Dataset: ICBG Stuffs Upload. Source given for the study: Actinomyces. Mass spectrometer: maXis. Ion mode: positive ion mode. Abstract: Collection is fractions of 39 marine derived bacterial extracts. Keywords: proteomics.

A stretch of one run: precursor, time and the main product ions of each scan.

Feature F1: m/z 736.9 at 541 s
VS (> 70 %): 226.9
S (30–70 %): 159.0
M (10–30 %): 700.5 / 665.5 / 611.8 / 430.9 / 430.9 / 425.6 / 388.8 / 362.9 / 353.9 / 353.1 / 294.9 / 230.9

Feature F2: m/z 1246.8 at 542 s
VS (> 70 %): 430.9 / 226.9
S (30–70 %): 702.9 / 634.9 / 362.9
M (10–30 %): 1094.2 / 952.3 / 837.0 / 498.9 / 437.2 / 420.9 / 404.8 / 293.0 / 228.0

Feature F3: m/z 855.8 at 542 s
VS (> 70 %): 227.0
S (30–70 %): 243.9 / 159.0
M (10–30 %): 845.4 / 797.6 / 648.9 / 515.9 / 471.2 / 226.9 / 176.2 / 159.0 / 155.8 / 108.0 / 54.3

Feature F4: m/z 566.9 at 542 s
VS (> 70 %): 159.0
S (30–70 %): 228.0 / 227.0
M (10–30 %): 547.4 / 298.4 / 295.2 / 271.0 / 230.9 / 133.7 / 123.1 / 95.3 / 91.0 / 75.0 / 55.7

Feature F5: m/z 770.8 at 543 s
VS (> 70 %): 226.9
S (30–70 %): 159.0
M (10–30 %): 362.9
W (≤ 10 %): 768.7 / 767.7 / 730.5 / 705.8 / 342.9 / 294.9 / 247.1 / 194.1 / 120.3 / 69.8 / 45.3

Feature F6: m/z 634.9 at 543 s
VS (> 70 %): 226.9 / 159.0
M (10–30 %): 634.9 / 619.6 / 615.4 / 386.5 / 348.7 / 294.9 / 230.9 / 228.0 / 137.9 / 136.6 / 111.5 / 95.1

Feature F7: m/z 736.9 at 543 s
VS (> 70 %): 227.0
S (30–70 %): 362.9
M (10–30 %): 735.2 / 735.0 / 711.1 / 643.4 / 500.4 / 430.9 / 382.9 / 363.0 / 329.2 / 294.9 / 203.1 / 159.0

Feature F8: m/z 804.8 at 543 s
VS (> 70 %): 226.9
S (30–70 %): 802.6 / 159.0
M (10–30 %): 803.2 / 771.8 / 743.5 / 701.4 / 498.9 / 430.9 / 362.9 / 322.2 / 270.9 / 230.9 / 158.9

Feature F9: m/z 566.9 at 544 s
VS (> 70 %): 227.0
S (30–70 %): 159.0
M (10–30 %): 315.3 / 237.1 / 228.9 / 179.0 / 160.0 / 151.2 / 135.3 / 135.0 / 91.0 / 63.2 / 57.1 / 52.6

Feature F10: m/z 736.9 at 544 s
VS (> 70 %): 227.0
S (30–70 %): 159.0
M (10–30 %): 737.0 / 720.8 / 713.8 / 542.1 / 430.9 / 430.9 / 388.9 / 362.9 / 331.0 / 259.0 / 184.1 / 101.1

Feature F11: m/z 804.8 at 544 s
VS (> 70 %): 227.0
S (30–70 %): 362.9 / 159.0
M (10–30 %): 802.2 / 585.6 / 566.9 / 537.5 / 469.4 / 460.4 / 430.9 / 216.9 / 211.1 / 163.0 / 134.8

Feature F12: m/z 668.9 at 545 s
VS (> 70 %): 227.0 / 159.0
S (30–70 %): 362.9 / 289.1
M (10–30 %): 668.6 / 666.9 / 497.3 / 430.9 / 427.1 / 406.9 / 292.1 / 154.1 / 148.1 / 58.7

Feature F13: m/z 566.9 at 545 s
VS (> 70 %): 227.0
S (30–70 %): 159.0
M (10–30 %): 564.4 / 515.0 / 509.5 / 475.3 / 229.0 / 212.8 / 159.0 / 91.0 / 73.4 / 69.7
W (≤ 10 %): 495.3 / 54.9

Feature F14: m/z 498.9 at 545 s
VS (> 70 %): 159.0
S (30–70 %): 226.9
M (10–30 %): 483.4 / 430.8 / 298.9 / 233.1 / 227.0 / 184.9 / 184.9 / 162.9 / 158.7 / 101.8 / 91.0 / 83.4

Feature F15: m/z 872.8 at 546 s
VS (> 70 %): 226.9
S (30–70 %): 362.9 / 159.0
M (10–30 %): 757.6 / 634.9 / 568.4 / 465.2 / 247.9 / 227.1 / 215.1 / 151.1 / 148.9 / 101.6 / 45.6

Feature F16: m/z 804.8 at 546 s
VS (> 70 %): 227.0
M (10–30 %): 507.1 / 500.9 / 498.9 / 430.9 / 402.8 / 369.9 / 362.9 / 329.2 / 294.9 / 229.0 / 159.0 / 152.2 / 72.2

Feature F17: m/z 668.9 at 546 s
VS (> 70 %): 227.0
S (30–70 %): 159.0
M (10–30 %): 668.7 / 653.7 / 456.8 / 362.9 / 332.2 / 183.1 / 178.1 / 162.9 / 160.0 / 105.5 / 97.0 / 58.7

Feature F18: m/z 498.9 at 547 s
VS (> 70 %): 162.9 / 159.0
S (30–70 %): 227.0 / 91.0
M (10–30 %): 497.3 / 496.3 / 282.9 / 230.9 / 160.0 / 144.9 / 114.2 / 95.4 / 62.4 / 51.3

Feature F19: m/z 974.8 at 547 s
VS (> 70 %): 227.0
S (30–70 %): 430.9 / 362.9
M (10–30 %): 566.9 / 499.0 / 498.9 / 363.9 / 159.0
W (≤ 10 %): 702.9 / 660.9 / 431.9 / 322.7 / 294.9 / 100.1

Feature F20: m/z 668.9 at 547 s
VS (> 70 %): 362.9 / 227.0
S (30–70 %): 311.3 / 159.0
M (10–30 %): 668.8 / 611.7 / 590.8 / 531.5 / 430.9 / 419.3 / 366.9 / 295.0 / 283.3 / 228.0

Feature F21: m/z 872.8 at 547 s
VS (> 70 %): 226.9
S (30–70 %): 159.0
M (10–30 %): 612.6 / 566.9 / 483.6 / 430.9 / 424.1 / 368.9 / 362.9 / 335.2 / 305.0 / 267.0 / 229.0 / 226.9

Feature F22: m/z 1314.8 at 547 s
VS (> 70 %): 566.9 / 430.9 / 227.0
S (30–70 %): 848.1 / 753.2 / 702.9 / 634.9 / 498.9 / 362.9 / 294.9 / 230.0 / 227.9 / 159.0 / 114.4

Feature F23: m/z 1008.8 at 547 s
VS (> 70 %): 227.0
S (30–70 %): 430.9 / 362.9 / 159.0
M (10–30 %): 663.5 / 481.4 / 433.3 / 402.9 / 361.6 / 357.2 / 294.9 / 233.1 / 212.5 / 77.6

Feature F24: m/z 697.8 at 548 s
VS (> 70 %): 226.9 / 159.0
S (30–70 %): 697.6
M (10–30 %): 697.4 / 695.6 / 694.4 / 508.3 / 372.2 / 357.2 / 351.2 / 294.9 / 227.0 / 218.9 / 137.9

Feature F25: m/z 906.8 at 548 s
VS (> 70 %): 227.0
M (10–30 %): 430.9 / 362.9 / 159.0
W (≤ 10 %): 770.8 / 542.9 / 498.9 / 432.9 / 366.9 / 294.9 / 229.0 / 228.0 / 162.6 / 110.9

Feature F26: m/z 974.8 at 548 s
VS (> 70 %): 227.0
S (30–70 %): 362.9
M (10–30 %): 566.9 / 498.9 / 430.9 / 159.0
W (≤ 10 %): 565.8 / 431.9 / 386.7 / 295.0 / 206.8 / 161.0 / 115.6 / 94.6

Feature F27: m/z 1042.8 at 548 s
VS (> 70 %): 226.9
S (30–70 %): 498.9 / 430.9
M (10–30 %): 1000.7 / 566.9 / 499.9 / 362.9 / 295.0 / 159.0
W (≤ 10 %): 702.9 / 289.2 / 228.0 / 197.9 / 94.0

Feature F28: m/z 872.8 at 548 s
VS (> 70 %): 227.0
S (30–70 %): 366.9 / 159.0
M (10–30 %): 608.8 / 567.9 / 566.9 / 436.7 / 352.8 / 294.9 / 284.6 / 193.9 / 151.1 / 110.5 / 52.1

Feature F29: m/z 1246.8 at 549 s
VS (> 70 %): 430.9 / 226.9
S (30–70 %): 702.9 / 566.9 / 566.9 / 498.9 / 431.0 / 362.9 / 59.9
M (10–30 %): 770.8 / 466.2 / 380.9 / 294.9 / 227.0

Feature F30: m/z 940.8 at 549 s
VS (> 70 %): 226.9
S (30–70 %): 362.9 / 159.0
M (10–30 %): 707.0 / 702.9 / 634.9 / 498.9 / 366.9 / 277.1 / 252.9 / 234.1 / 227.0 / 148.9 / 54.6
